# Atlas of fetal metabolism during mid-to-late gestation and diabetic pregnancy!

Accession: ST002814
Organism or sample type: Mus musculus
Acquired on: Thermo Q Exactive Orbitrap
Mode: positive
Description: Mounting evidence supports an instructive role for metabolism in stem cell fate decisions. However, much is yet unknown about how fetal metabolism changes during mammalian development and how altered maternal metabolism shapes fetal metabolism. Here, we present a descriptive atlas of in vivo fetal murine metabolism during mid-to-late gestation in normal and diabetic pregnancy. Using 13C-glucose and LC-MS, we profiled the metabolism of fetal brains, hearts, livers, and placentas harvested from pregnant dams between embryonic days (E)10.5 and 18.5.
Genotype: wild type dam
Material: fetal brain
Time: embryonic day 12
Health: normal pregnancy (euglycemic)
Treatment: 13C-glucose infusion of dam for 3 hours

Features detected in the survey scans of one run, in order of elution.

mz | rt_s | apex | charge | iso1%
205.143 | 1584 | 4.9e3 | - | -
410.183 | 1584 | 4.9e3 | - | -
209.153 | 1584 | 4.8e3 | - | -
89.071 | 1587 | 4.2e3 | - | -
346.030 | 1587 | 4.0e3 | - | -
212.127 | 1591 | 3.4e4 | - | -
223.168 | 1591 | 4.7e3 | - | -
198.148 | 1591 | 4.4e3 | - | -
327.077 | 1594 | 7.1e3 | - | -
230.916 | 1594 | 4.1e3 | - | -
200.237 | 1598 | 1.0e4 | - | -
331.172 | 1598 | 5.4e3 | - | -
174.185 | 1598 | 4.6e3 | - | -
157.133 | 1601 | 4.6e3 | - | -
232.190 | 1601 | 4.4e3 | - | -
323.169 | 1605 | 4.1e3 | - | -
153.050 | 1605 | 4.1e3 | - | -
158.190 | 1608 | 4.7e4 | 1 | 11
212.136 | 1608 | 1.4e4 | - | -
214.216 | 1608 | 7.4e3 | - | -
294.132 | 1608 | 5.6e3 | - | -
187.224 | 1608 | 5.3e3 | - | -
468.388 | 1608 | 4.6e3 | - | -
148.096 | 1608 | 4.2e3 | - | -
212.050 | 1612 | 1.2e4 | - | -
211.067 | 1612 | 5.7e3 | - | -
137.025 | 1612 | 4.6e3 | - | -
210.185 | 1612 | 3.9e3 | - | -
452.393 | 1615 | 4.9e3 | - | -
186.221 | 1619 | 4.0e4 | - | -
515.985 | 1619 | 4.8e3 | - | -
268.153 | 1619 | 4.5e3 | - | -
173.128 | 1619 | 4.5e3 | - | -
78.956 | 1622 | 4.5e3 | - | -
170.081 | 1622 | 4.3e3 | - | -
224.091 | 1626 | 4.4e3 | - | -
234.037 | 1626 | 4.3e3 | - | -
140.070 | 1629 | 5.2e3 | - | -
254.149 | 1633 | 4.7e3 | - | -
177.085 | 1636 | 4.3e3 | - | -
89.071 | 1640 | 4.5e3 | - | -
135.080 | 1647 | 3.9e3 | - | -
219.195 | 1653 | 5.1e3 | - | -
252.206 | 1653 | 4.9e3 | - | -
193.143 | 1653 | 4.8e3 | - | -
366.209 | 1657 | 6.2e3 | - | -
404.180 | 1660 | 5.2e3 | - | -
269.210 | 1660 | 4.8e3 | - | -
